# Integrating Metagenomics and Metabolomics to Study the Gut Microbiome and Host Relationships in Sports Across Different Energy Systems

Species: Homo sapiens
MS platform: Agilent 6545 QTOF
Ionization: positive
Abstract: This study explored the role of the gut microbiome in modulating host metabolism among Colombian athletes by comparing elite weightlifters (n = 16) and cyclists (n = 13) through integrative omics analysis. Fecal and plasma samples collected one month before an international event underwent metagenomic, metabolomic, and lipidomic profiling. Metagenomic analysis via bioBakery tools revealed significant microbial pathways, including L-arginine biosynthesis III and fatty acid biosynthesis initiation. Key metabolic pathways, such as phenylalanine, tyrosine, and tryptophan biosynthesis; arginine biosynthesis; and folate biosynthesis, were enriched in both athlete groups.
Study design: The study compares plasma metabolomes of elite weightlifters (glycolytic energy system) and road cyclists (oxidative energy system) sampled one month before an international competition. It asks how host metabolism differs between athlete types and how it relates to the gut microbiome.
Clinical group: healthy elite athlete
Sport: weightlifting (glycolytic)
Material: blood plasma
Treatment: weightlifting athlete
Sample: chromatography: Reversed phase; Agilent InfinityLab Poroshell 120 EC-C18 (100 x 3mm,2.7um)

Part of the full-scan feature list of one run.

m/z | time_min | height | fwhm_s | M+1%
503.410 | 14.79 | 3.7e3 | 6 | -
543.401 | 14.79 | 3.3e3 | 5 | -
747.573 | 14.79 | 2.6e3 | 62 | -
731.543 | 14.79 | 1.7e3 | 35 | -
899.497 | 14.79 | 1.5e3 | 35 | -
629.379 | 14.79 | 1.3e3 | 11 | -
465.218 | 14.80 | 4.6e3 | 5 | -
640.537 | 14.80 | 3.1e3 | 14 | 42
561.488 | 14.80 | 2.2e3 | 58 | -
753.563 | 14.80 | 2.0e3 | 40 | -
755.602 | 14.80 | 1.9e3 | 11 | -
141.113 | 14.80 | 1.6e3 | 17 | -
887.517 | 14.80 | 1.3e3 | 5 | -
577.484 | 14.80 | 1.3e3 | 9 | -
239.237 | 14.82 | 8.6e3 | 4 | -
257.248 | 14.82 | 4.3e3 | 3 | -
71.086 | 14.82 | 2.9e3 | 8 | -
83.086 | 14.82 | 2.2e3 | 4 | -
445.368 | 14.82 | 2.0e3 | 47 | -
399.248 | 14.82 | 1.7e3 | 15 | -
81.070 | 14.82 | 1.6e3 | 4 | -
633.470 | 14.82 | 1.3e3 | 5 | -
912.519 | 14.82 | 1.3e3 | 14 | -
492.377 | 14.82 | 1.3e3 | 9 | -
338.377 | 14.84 | 2.1e3 | 24 | -
379.228 | 14.85 | 7.8e3 | 6 | 31
864.493 | 14.85 | 2.1e3 | 14 | -
861.506 | 14.85 | 2.0e3 | 9 | -
263.238 | 14.85 | 1.8e3 | 12 | -
121.072 | 14.85 | 1.6e3 | 42 | -
748.527 | 14.85 | 1.5e3 | 9 | -
461.324 | 14.85 | 1.4e3 | 10 | -
376.319 | 14.85 | 1.4e3 | 8 | -
612.505 | 14.85 | 1.3e3 | 8 | -
813.551 | 14.85 | 1.3e3 | 16 | -
600.470 | 14.85 | 1.3e3 | 7 | -
82.938 | 14.85 | 1.2e3 | 8 | -
281.248 | 14.87 | 6.4e3 | 6 | -
444.348 | 14.87 | 4.1e3 | 3 | -
282.251 | 14.87 | 2.3e3 | 8 | -
